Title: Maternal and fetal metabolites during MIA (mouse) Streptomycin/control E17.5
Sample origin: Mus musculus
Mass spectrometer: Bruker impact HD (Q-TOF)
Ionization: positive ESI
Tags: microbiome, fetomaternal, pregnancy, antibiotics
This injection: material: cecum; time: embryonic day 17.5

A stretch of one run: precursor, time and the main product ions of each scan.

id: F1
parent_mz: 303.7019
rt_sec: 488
ms2:
  109.0993: 5
  131.0873: 5
  145.0962: 4
  154.0800: 6
  159.1136: 5
  161.1315: 4
  173.1349: 9
  179.0591: 11
  203.1822: 6
  233.1588: 9
  251.1621: 7
  254.1731: 6
  260.1727: 16
  262.1635: 4
  270.1819: 4
  272.1824: 5
  282.9919: 5
  284.2639: 5
  289.6866: 7
  290.1912: 6
  292.0973: 4
  292.1943: 100
  292.6967: 46
  293.1995: 20
  293.6989: 4
  296.2893: 5
  301.1927: 5
  301.7059: 5

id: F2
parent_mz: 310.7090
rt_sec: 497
ms2:
  81.0679: 3
  97.9924: 5
  107.0851: 3
  109.1035: 3
  121.0985: 6
  133.0984: 7
  135.1199: 7
  138.1379: 4
  205.1483: 4
  211.1476: 5
  223.1613: 3
  231.1588: 18
  238.1549: 4
  240.1646: 35
  249.1707: 20
  258.1750: 4
  267.1415: 4
  287.6911: 6
  288.1933: 4
  292.2628: 27
  297.7083: 3
  299.1445: 5
  299.2019: 100
  299.7021: 27
  300.2047: 9
  308.2069: 31
  308.7079: 11
  309.1325: 4

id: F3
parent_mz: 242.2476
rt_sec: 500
ms2:
  81.0689: 2
  85.1000: 7
  102.0903: 3
  111.0962: 3
  135.1205: 3
  159.1165: 4
  167.0266: 3
  183.0928: 3
  186.1882: 2
  200.1917: 7
  201.2031: 3
  202.0249: 3
  213.1596: 3
  214.1738: 2
  224.0354: 2
  242.2469: 100

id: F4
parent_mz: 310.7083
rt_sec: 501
ms2:
  81.0704: 16
  105.0722: 10
  107.0875: 7
  110.0608: 11
  123.1221: 7
  135.1180: 10
  139.1461: 6
  159.1143: 6
  168.0700: 9
  172.0958: 6
  197.0974: 8
  205.1446: 7
  206.1416: 7
  231.1628: 10
  240.1635: 62
  249.1643: 18
  272.0975: 7
  287.6941: 19
  292.2617: 100
  293.2693: 22
  298.1976: 13
  299.1979: 40
  299.6994: 24
  300.2091: 7
  307.1967: 14
  308.2044: 33
  308.7031: 14
  309.1298: 10

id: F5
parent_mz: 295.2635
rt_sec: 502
ms2:
  79.0569: 1
  81.0693: 1
  97.1029: 1
  119.0871: 1
  123.1149: 1
  126.0714: 1
  133.1038: 3
  136.1095: 1
  137.1282: 1
  148.9992: 1
  167.1182: 2
  172.9723: 1
  173.1261: 1
  193.9633: 1
  211.1750: 1
  223.2077: 1
  224.0431: 1
  225.1817: 2
  239.1989: 2
  262.1472: 2
  264.1655: 3
  273.1481: 1
  280.2675: 1
  282.9822: 1
  285.1442: 1
  293.2298: 2
  293.2762: 1
  295.2646: 100

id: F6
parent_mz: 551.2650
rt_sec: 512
ms2:
  142.0269: 2
  377.1879: 2
  393.2057: 2
  394.2133: 2
  407.2216: 4
  408.2287: 5
  409.2405: 2
  421.2002: 3
  421.2437: 4
  422.2026: 2
  423.2506: 3
  433.2053: 2
  435.2212: 4
  436.2218: 5
  450.2479: 3
  451.2477: 3
  464.2167: 2
  493.2213: 2
  494.2319: 2
  495.2745: 5
  496.2769: 3
  507.2461: 2
  508.2405: 3
  509.2429: 2
  523.2692: 15
  524.2749: 5
  536.2400: 4
  551.2651: 100

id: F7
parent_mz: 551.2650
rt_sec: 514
ms2:
  393.2050: 1
  406.2104: 1
  407.2210: 2
  408.2301: 2
  420.1965: 1
  421.2013: 2
  422.2423: 2
  423.2487: 2
  435.2152: 4
  436.2230: 3
  449.2293: 1
  450.2321: 1
  451.2500: 4
  463.2225: 2
  464.2133: 1
  465.2314: 1
  479.2471: 1
  480.2536: 1
  493.2388: 1
  495.2725: 4
  507.2359: 3
  508.2441: 5
  522.2601: 1
  523.2674: 12
  524.2698: 5
  535.2346: 1
  536.2503: 2
  551.2648: 100

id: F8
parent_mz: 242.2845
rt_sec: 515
ms2:
  85.1023: 13
  95.0881: 5
  101.0606: 7
  107.0869: 5
  109.1022: 6
  184.1119: 5
  205.1924: 5
  242.2828: 100

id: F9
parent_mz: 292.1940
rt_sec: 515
ms2:
  83.0860: 82
  93.0728: 37
  95.0496: 55
  107.0886: 100
  123.1169: 40
  124.1196: 37
  132.0716: 40
  133.1001: 76
  135.1248: 51
  151.0785: 61
  151.1112: 42
  161.1325: 72
  174.1388: 54
  187.1463: 45
  199.1336: 46
  210.1270: 42
  219.2069: 37
  220.9921: 46
  226.0467: 48
  230.1670: 48
  237.1553: 40
  239.1757: 45
  242.1632: 85
  262.8540: 64
  280.1632: 58
  281.1927: 88
  283.8685: 42
  289.6920: 43

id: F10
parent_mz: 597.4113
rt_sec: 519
ms2:
  81.0709: 2
  99.0412: 29
  125.0576: 7
  149.0149: 2
  186.0762: 2
  282.2964: 2
  297.2348: 2
  304.1015: 2
  307.2266: 3
  345.0872: 2
  354.7411: 2
  357.2589: 2
  394.3576: 2
  411.3554: 3
  412.1811: 2
  467.3607: 2
  470.3674: 2
  477.2188: 2
  478.2337: 2
  491.2659: 2
  554.7634: 2
  555.3217: 2
  579.3951: 2
  594.2746: 3
  595.1647: 2
  595.2888: 11
  595.4545: 36
  597.4125: 100

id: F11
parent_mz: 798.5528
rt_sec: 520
ms2:
  308.2930: 2
  326.3033: 8
  520.5047: 4
  538.5197: 100
  539.5220: 25
  540.5264: 8
  556.5321: 2
  795.5389: 8
  796.5494: 2
  798.5475: 13

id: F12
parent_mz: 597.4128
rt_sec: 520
ms2:
  99.0416: 39
  100.0437: 3
  102.1044: 2
  114.0957: 2
  135.1217: 2
  137.0476: 2
  140.0693: 3
  163.1448: 2
  193.0634: 7
  215.1818: 2
  277.1077: 2
  304.0926: 2
  309.2170: 2
  322.1040: 5
  412.3734: 2
  465.3898: 2
  499.3297: 2
  505.3619: 2
  572.2744: 2
  577.3438: 2
  585.2083: 2
  594.3480: 3
  594.4347: 2
  595.2675: 3
  595.2865: 4
  595.3913: 5
  595.4557: 40
  597.4120: 100

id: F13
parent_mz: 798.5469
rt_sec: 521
ms2:
  266.2851: 4
  284.2967: 4
  308.2920: 5
  326.3069: 11
  441.2904: 2
  502.4945: 2
  520.5088: 6
  538.5192: 100
  539.5239: 28
  540.5322: 5
  795.4875: 3
  795.5402: 6
  796.5505: 2
  798.5438: 11

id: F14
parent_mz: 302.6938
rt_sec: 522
ms2:
  93.0686: 9
  95.0833: 7
  97.9906: 8
  112.1208: 6
  117.0717: 6
  133.1030: 7
  157.0898: 7
  173.1345: 8
  199.1443: 7
  233.1876: 5
  236.9287: 7
  241.1540: 10
  250.1542: 10
  251.1673: 5
  271.1401: 9
  280.1725: 15
  280.6877: 6
  281.6941: 6
  283.2848: 6
  288.6814: 27
  289.1808: 12
  290.6896: 6
  291.1844: 100
  291.6828: 32
  292.1929: 13
  293.1834: 7
  299.0165: 8
  300.1861: 14

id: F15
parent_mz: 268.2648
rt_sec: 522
ms2:
  85.0250: 69
  85.1017: 55
  111.0851: 49
  121.0991: 45
  147.1179: 58
  149.0110: 87
  149.1344: 42
  150.9699: 38
  171.1360: 31
  178.0759: 35
  201.1606: 35
  204.0871: 71
  212.1528: 45
  214.1067: 58
  219.1296: 49
  219.2136: 36
  220.9141: 53
  222.1935: 55
  227.2005: 76
  235.0629: 56
  237.2257: 100
  238.2221: 33
  240.0292: 20
  253.2078: 31
  266.2525: 31

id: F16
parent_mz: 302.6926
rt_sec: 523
ms2:
  90.0572: 5
  95.0871: 12
  141.0222: 7
  143.0376: 6
  146.1028: 6
  149.1306: 6
  163.1429: 5
  177.1345: 6
  180.1022: 5
  186.1377: 6
  192.1814: 7
  199.1243: 6
  212.1310: 6
  239.1045: 6
  259.1619: 17
  273.2992: 5
  280.1808: 6
  282.1797: 6
  287.2065: 6
  289.6968: 7
  291.1436: 11
  291.1864: 100
  291.6872: 62
  292.1855: 9
  293.1817: 5
  300.6980: 5
  301.1820: 5
  302.6914: 18

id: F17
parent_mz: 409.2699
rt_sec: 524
ms2:
  81.0688: 4
  97.1002: 3
  111.1174: 8
  112.9990: 24
  123.1188: 3
  125.1327: 3
  129.0689: 2
  134.1059: 3
  139.0166: 3
  139.1467: 3
  147.1206: 3
  155.0116: 4
  163.8023: 2
  169.0254: 100
  170.0332: 3
  183.0429: 2
  221.2251: 7
  239.2424: 4
  297.2769: 13
  344.2113: 2
  393.3500: 2
  407.3367: 7
  409.2716: 18

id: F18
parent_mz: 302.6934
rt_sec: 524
ms2:
  87.0431: 8
  93.0689: 9
  121.0996: 12
  135.1205: 7
  147.1202: 9
  149.1373: 10
  161.0514: 11
  175.1453: 7
  183.0862: 7
  187.1465: 10
  199.1206: 8
  201.1189: 10
  205.1582: 15
  217.1375: 10
  217.1646: 7
  219.0676: 7
  241.1521: 11
  244.2087: 7
  250.1537: 12
  259.1188: 8
  259.1629: 26
  269.1622: 7
  269.2408: 19
  271.1737: 7
  280.1521: 8
  280.1810: 23
  291.1817: 100
  291.6879: 34

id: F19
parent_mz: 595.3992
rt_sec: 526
ms2:
  97.0259: 25
  114.0985: 2
  115.0360: 2
  128.0648: 1
  129.1064: 2
  133.0872: 2
  137.0567: 2
  140.0681: 2
  188.0977: 3
  201.0060: 2
  205.0887: 2
  237.1157: 2
  238.1155: 2
  262.1078: 1
  281.1396: 2
  321.8808: 1
  337.2018: 2
  363.2928: 2
  415.2453: 4
  462.2637: 2
  472.2382: 2
  503.2947: 1
  539.3134: 2
  578.3397: 2
  585.8593: 1
  592.3634: 4
  593.2448: 2
  595.3961: 100

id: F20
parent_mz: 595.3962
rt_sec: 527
ms2:
  86.0703: 2
  97.0265: 43
  147.1224: 2
  168.8458: 2
  199.1495: 2
  209.0613: 2
  229.1904: 2
  237.1234: 2
  259.1738: 2
  268.9699: 2
  277.1677: 2
  279.2192: 2
  299.2726: 2
  309.2329: 2
  330.1524: 2
  337.2524: 2
  343.1710: 2
  366.8700: 2
  462.2989: 2
  493.2013: 2
  564.0811: 2
  575.3757: 2
  581.3909: 3
  592.3325: 2
  592.3773: 3
  593.3781: 4
  593.4966: 2
  595.3964: 100

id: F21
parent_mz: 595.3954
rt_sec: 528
ms2:
  97.0279: 43
  123.1210: 6
  125.9507: 5
  133.1026: 8
  140.0776: 6
  141.0556: 8
  143.0829: 6
  147.1175: 6
  218.1227: 7
  281.1734: 5
  311.2187: 7
  337.2036: 8
  343.2117: 9
  349.1808: 6
  377.4585: 5
  385.4719: 5
  388.7541: 5
  403.7221: 5
  504.9915: 6
  557.3854: 6
  581.0073: 6
  592.3696: 31
  592.4642: 6
  592.5978: 6
  593.2390: 7
  593.3577: 21
  593.4342: 6
  595.3961: 100

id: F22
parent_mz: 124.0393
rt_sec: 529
ms2:
  84.9589: 2
  124.0385: 100

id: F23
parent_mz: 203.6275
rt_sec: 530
ms2:
  97.0675: 9
  129.9309: 11
  147.1147: 6
  153.1080: 13
  156.0391: 7
  159.1147: 11
  171.1157: 19
  180.0433: 6
  181.0989: 13
  181.1199: 36
  181.1589: 7
  183.0925: 12
  190.1224: 100
  193.1080: 8
  199.1283: 10

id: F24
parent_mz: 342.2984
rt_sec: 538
ms2:
  85.0328: 3
  95.0865: 6
  97.1005: 5
  100.0732: 3
  111.1158: 3
  119.0854: 7
  135.0824: 3
  137.0956: 3
  137.1320: 5
  159.1183: 3
  163.1500: 4
  186.1075: 3
  254.2884: 7
  270.2826: 4
  271.1740: 3
  274.7399: 3
  282.2093: 3
  282.2323: 3
  282.2805: 100
  283.2838: 16
  284.2807: 3
  291.2188: 4
  300.2930: 6
  312.2806: 4
  324.2897: 29
  325.2908: 5
  335.2007: 3
  342.2985: 13

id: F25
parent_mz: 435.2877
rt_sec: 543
ms2:
  81.0709: 4
  83.0862: 5
  95.0846: 9
  97.1015: 8
  109.1024: 5
  111.1172: 2
  113.0010: 63
  125.1326: 2
  135.1157: 2
  137.1370: 5
  151.0748: 7
  151.1525: 2
  152.0783: 5
  161.1282: 2
  169.0259: 100
  170.0282: 3
  185.0205: 3
  187.0361: 27
  188.0339: 3
  249.2616: 9
  305.2830: 6
  323.2916: 7
  324.2946: 3
  391.3253: 2
  433.3471: 3
  435.2883: 21

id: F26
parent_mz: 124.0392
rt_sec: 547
ms2:
  97.0274: 7
  120.9787: 8
  124.0387: 100

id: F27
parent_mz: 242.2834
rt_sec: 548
ms2:
  81.0673: 5
  85.0973: 9
  87.1101: 10
  112.0857: 11
  191.0978: 8
  203.1745: 4
  205.1944: 9
  207.9747: 6
  232.1131: 11
  238.1169: 13
  242.2868: 100

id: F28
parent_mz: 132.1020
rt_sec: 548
ms2:
  86.0961: 100
  90.9484: 7
  110.9595: 7
  112.0201: 7
  132.0990: 62

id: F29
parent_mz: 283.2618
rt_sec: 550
ms2:
  80.0594: 15
  111.0795: 10
  121.0981: 12
  139.1386: 12
  141.0949: 11
  149.1316: 9
  164.0279: 10
  177.1582: 11
  182.0886: 11
  188.0812: 17
  193.1136: 10
  209.1940: 11
  212.0856: 16
  215.1124: 22
  222.1187: 38
  223.1192: 22
  242.1349: 16
  243.1021: 11
  243.2849: 10
  250.1328: 10
  251.2360: 10
  252.1244: 100
  259.1434: 14
  264.1194: 45
  268.1595: 10
  277.1573: 15
  279.1894: 13
  283.2648: 18

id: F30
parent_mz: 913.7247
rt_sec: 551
ms2:
  119.0830: 3
  161.1333: 3
  163.1454: 6
  187.1504: 4
  189.1650: 12
  191.1805: 38
  192.1841: 9
  203.1794: 25
  204.1833: 6
  215.1834: 3
  217.1977: 3
  218.1962: 4
  221.1886: 4
  235.1706: 4
  247.1699: 7
  249.1824: 27
  250.1872: 5
  393.3460: 8
  394.3529: 6
  411.3625: 43
  412.3307: 3
  412.3688: 11
  439.3561: 100
  440.3619: 20
  441.3446: 4
  457.2772: 4
  457.3678: 4
  481.3569: 3

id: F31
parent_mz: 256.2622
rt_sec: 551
ms2:
  83.0874: 16
  95.0879: 6
  96.0925: 5
  97.1026: 7
  109.0951: 5
  111.1177: 4
  118.9103: 4
  121.0998: 5
  125.0970: 4
  135.1055: 5
  137.1302: 4
  139.1107: 10
  149.1296: 6
  150.9406: 6
  153.1215: 5
  177.1520: 6
  188.9707: 5
  190.9941: 4
  193.1231: 5
  196.1096: 3
  219.2146: 4
  226.0939: 4
  227.1723: 4
  237.1210: 12
  237.2251: 13
  246.1223: 4
  247.1278: 6
  256.2638: 100

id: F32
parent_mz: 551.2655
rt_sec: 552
ms2:
  131.0720: 3
  184.0755: 2
  219.1750: 4
  270.2794: 3
  392.1953: 3
  393.2090: 4
  407.2211: 4
  408.2281: 4
  421.2055: 5
  422.2501: 4
  423.2550: 8
  424.2560: 2
  435.2196: 9
  449.2285: 4
  450.2421: 3
  451.2544: 2
  463.2148: 5
  495.2768: 5
  496.2810: 2
  523.2686: 14
  524.2792: 5
  533.2539: 2
  548.3573: 3
  548.4662: 9
  549.2571: 3
  549.3790: 2
  549.4701: 5
  551.2657: 100

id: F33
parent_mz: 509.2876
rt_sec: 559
ms2:
  91.0524: 1
  95.0856: 1
  121.1025: 1
  135.1188: 1
  142.0258: 11
  143.0314: 1
  168.9130: 1
  169.0304: 1
  175.1478: 1
  215.1233: 1
  215.1752: 1
  242.2582: 1
  265.2074: 2
  317.2050: 1
  356.1214: 1
  362.2645: 1
  369.3475: 2
  371.2385: 1
  392.3470: 1
  449.3440: 1
  460.3131: 1
  490.3274: 1
  493.0384: 1
  493.3565: 1
  507.1980: 1
  507.2372: 1
  507.3155: 1
  509.2875: 100

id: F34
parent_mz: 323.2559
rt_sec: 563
ms2:
  81.0553: 4
  81.0689: 5
  121.0992: 5
  127.1502: 5
  131.0725: 7
  137.0540: 5
  164.0787: 5
  192.0634: 6
  214.0860: 4
  221.1384: 6
  229.0690: 6
  251.1293: 5
  251.1862: 6
  280.2111: 5
  281.1849: 7
  289.7254: 5
  292.2317: 4
  299.1870: 9
  300.1977: 5
  317.1469: 5
  317.2007: 38
  318.1989: 7
  321.1537: 4
  321.1824: 5
  321.2119: 9
  321.2422: 33
  321.3273: 8
  323.2542: 100

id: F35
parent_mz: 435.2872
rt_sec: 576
ms2:
  95.0866: 7
  96.0900: 4
  109.0987: 4
  112.8751: 3
  112.9989: 45
  121.1002: 4
  137.0626: 6
  169.0257: 100
  170.0308: 5
  184.1813: 3
  185.0180: 6
  187.0362: 25
  188.0430: 4
  189.1661: 6
  191.1038: 4
  227.1411: 3
  235.2437: 3
  287.2882: 3
  301.1375: 3
  306.2862: 4
  323.2520: 5
  349.3012: 3
  407.2537: 3
  415.3123: 6
  419.4026: 3
  421.3536: 3
  433.2996: 3
  435.2853: 24

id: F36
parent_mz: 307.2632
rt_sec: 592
ms2:
  79.0520: 8
  81.0672: 8
  95.0862: 34
  109.1006: 19
  111.1130: 9
  121.1042: 8
  137.1383: 11
  145.0948: 10
  149.0992: 7
  149.1314: 12
  151.1144: 11
  165.1245: 18
  167.1008: 10
  171.1376: 8
  181.1219: 8
  205.1540: 8
  209.1539: 14
  212.9578: 12
  265.1458: 8
  266.9339: 10
  273.2584: 8
  283.1224: 9
  289.2560: 10
  291.2680: 11
  299.0132: 13
  305.1748: 9
  305.2730: 9
  307.2612: 100

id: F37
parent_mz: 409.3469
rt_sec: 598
ms2:
  109.1022: 18
  112.9978: 21
  119.0897: 15
  123.1138: 17
  133.1002: 14
  135.1198: 9
  137.0935: 8
  145.0985: 10
  147.1169: 20
  149.1370: 19
  160.0762: 7
  161.1306: 18
  163.1473: 9
  169.0267: 28
  173.1281: 9
  191.1389: 10
  203.1777: 38
  204.9562: 8
  205.2001: 10
  217.1971: 8
  227.1768: 8
  245.2323: 10
  299.2357: 15
  313.2679: 7
  380.2649: 7
  407.1901: 13
  407.2764: 10
  409.3466: 100

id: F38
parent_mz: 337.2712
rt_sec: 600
ms2:
  87.0784: 4
  113.1288: 3
  119.0370: 3
  135.1135: 3
  137.0649: 5
  225.9997: 4
  239.2314: 4
  240.8520: 3
  268.2625: 3
  269.8457: 6
  283.1581: 5
  285.2220: 7
  294.2373: 3
  294.9214: 3
  303.2366: 7
  303.6966: 4
  303.7492: 3
  306.2528: 5
  312.1024: 3
  312.9664: 4
  313.2001: 4
  314.2209: 3
  314.7368: 4
  331.2155: 25
  334.7275: 4
  335.1561: 4
  335.2551: 74
  337.2722: 100

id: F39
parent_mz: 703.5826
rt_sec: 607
ms2:
  125.0039: 4
  184.0734: 80
  185.0791: 4
  199.1357: 2
  242.2803: 2
  306.2794: 3
  356.2437: 2
  360.2772: 8
  360.7768: 3
  361.2787: 7
  363.2874: 100
  364.2887: 22
  365.3030: 34
  366.3011: 6
  530.4238: 2
  530.9372: 3
  531.4435: 3
  537.2902: 3
  701.4537: 5
  703.5776: 20

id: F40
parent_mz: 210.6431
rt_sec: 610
ms2:
  98.9779: 6
  109.1055: 6
  110.0310: 6
  130.9973: 5
  132.9959: 6
  153.0193: 6
  156.1143: 11
  157.0193: 4
  165.1167: 7
  174.1287: 22
  175.0323: 5
  175.1296: 6
  180.1102: 6
  180.1288: 14
  181.1285: 7
  182.9111: 5
  186.1191: 7
  189.1352: 8
  190.1064: 6
  190.1303: 10
  198.1440: 6
  199.1369: 100
  200.1380: 6

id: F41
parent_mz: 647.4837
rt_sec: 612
ms2:
  123.1167: 4
  157.1267: 3
  306.2675: 4
  313.2672: 3
  325.2552: 3
  333.1821: 3
  333.2367: 11
  334.2518: 3
  337.2338: 77
  338.2323: 9
  339.2231: 7
  340.2209: 4
  357.2339: 4
  363.2862: 81
  364.2910: 27
  365.3022: 7
  366.3051: 3
  498.2872: 3
  510.5170: 3
  552.5338: 8
  553.5502: 5
  603.4832: 6
  610.8734: 3
  631.3173: 3
  644.4590: 7
  645.3809: 4
  645.4704: 10
  647.4837: 100

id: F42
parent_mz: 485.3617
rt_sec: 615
ms2:
  328.2329: 4
  339.2284: 3
  483.2801: 3
  483.3436: 98
  485.3592: 100

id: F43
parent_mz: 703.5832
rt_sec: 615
ms2:
  184.0725: 16
  363.2864: 100
  364.2904: 24
  365.3007: 8

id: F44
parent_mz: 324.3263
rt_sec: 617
ms2:
  86.0628: 2
  88.1135: 9
  107.0834: 4
  121.1005: 4
  127.1453: 3
  135.1182: 10
  139.1131: 4
  153.1259: 2
  153.1547: 2
  157.1028: 3
  170.1583: 6
  179.1500: 2
  181.1553: 4
  184.1792: 2
  187.0483: 3
  199.1793: 3
  212.2046: 3
  227.1580: 2
  227.2001: 3
  247.2369: 3
  265.2517: 30
  266.2561: 5
  267.2708: 3
  283.2625: 13
  284.2707: 3
  284.3038: 7
  322.3062: 4
  324.3260: 100

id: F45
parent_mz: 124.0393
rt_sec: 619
ms2:
  80.0518: 3
  124.0382: 100

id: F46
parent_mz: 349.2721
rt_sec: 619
ms2:
  80.9421: 1
  82.0628: 2
  137.1048: 3
  159.1156: 2
  175.0786: 2
  179.1400: 4
  181.1618: 2
  199.8360: 2
  205.1560: 2
  217.1205: 1
  222.1071: 2
  231.9064: 2
  236.1486: 3
  245.1551: 3
  250.1096: 2
  258.1470: 2
  264.2716: 2
  282.1596: 2
  298.1579: 3
  302.8654: 2
  302.8964: 2
  306.2169: 2
  307.2210: 2
  321.1710: 2
  322.3098: 3
  347.0943: 1
  347.1812: 2
  349.2721: 100

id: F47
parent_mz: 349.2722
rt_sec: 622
ms2:
  83.0864: 2
  123.1157: 1
  164.0414: 1
  175.1440: 1
  179.1462: 1
  184.0708: 1
  185.7881: 2
  190.9074: 1
  195.1304: 1
  205.1894: 1
  206.1152: 2
  207.0533: 1
  237.1189: 1
  254.9992: 2
  286.3332: 1
  304.2612: 1
  306.1164: 1
  306.2707: 2
  311.2484: 1
  326.2936: 1
  331.0515: 2
  339.2032: 1
  347.1212: 1
  347.1537: 1
  347.2314: 1
  347.2536: 1
  347.3170: 2
  349.2719: 100

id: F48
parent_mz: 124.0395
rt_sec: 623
ms2:
  82.0294: 3
  124.0396: 100

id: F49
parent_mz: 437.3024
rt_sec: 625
ms2:
  83.0854: 3
  95.0879: 3
  97.1013: 11
  104.8770: 2
  112.9986: 24
  113.1312: 3
  131.0111: 3
  139.1476: 3
  151.0743: 3
  169.0263: 100
  187.0394: 3
  249.2624: 5
  269.2793: 3
  295.2968: 2
  307.2976: 2
  325.3102: 12
  326.3207: 2
  339.2168: 5
  356.7750: 2
  434.3781: 2
  435.3066: 2
  435.3390: 3
  437.3026: 25

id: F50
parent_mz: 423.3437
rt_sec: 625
ms2:
  93.0677: 7
  98.0470: 3
  119.0758: 3
  123.1286: 6
  137.0591: 4
  155.0064: 3
  164.1549: 4
  169.0276: 4
  174.9946: 3
  178.0974: 3
  191.1798: 3
  195.1227: 7
  198.0879: 3
  203.1806: 3
  239.1060: 3
  247.0973: 3
  269.1643: 4
  297.2597: 4
  312.2920: 3
  323.1117: 4
  334.0482: 3
  335.8188: 3
  400.7807: 3
  404.3396: 3
  406.7284: 4
  421.2302: 9
  421.3302: 12
  423.3433: 100

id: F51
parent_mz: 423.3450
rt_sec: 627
ms2:
  95.0863: 6
  115.0746: 5
  121.0978: 5
  137.1004: 5
  145.1117: 5
  147.1183: 6
  151.0773: 5
  161.1324: 5
  169.0265: 8
  175.0242: 6
  202.1676: 5
  246.1251: 5
  261.0641: 4
  303.1284: 5
  311.2897: 5
  315.2592: 7
  341.1646: 5
  343.2991: 5
  357.1476: 6
  386.2726: 5
  401.2815: 6
  409.3736: 8
  421.1584: 5
  421.2061: 5
  421.2452: 4
  421.2756: 10
  421.3687: 8
  423.3429: 100
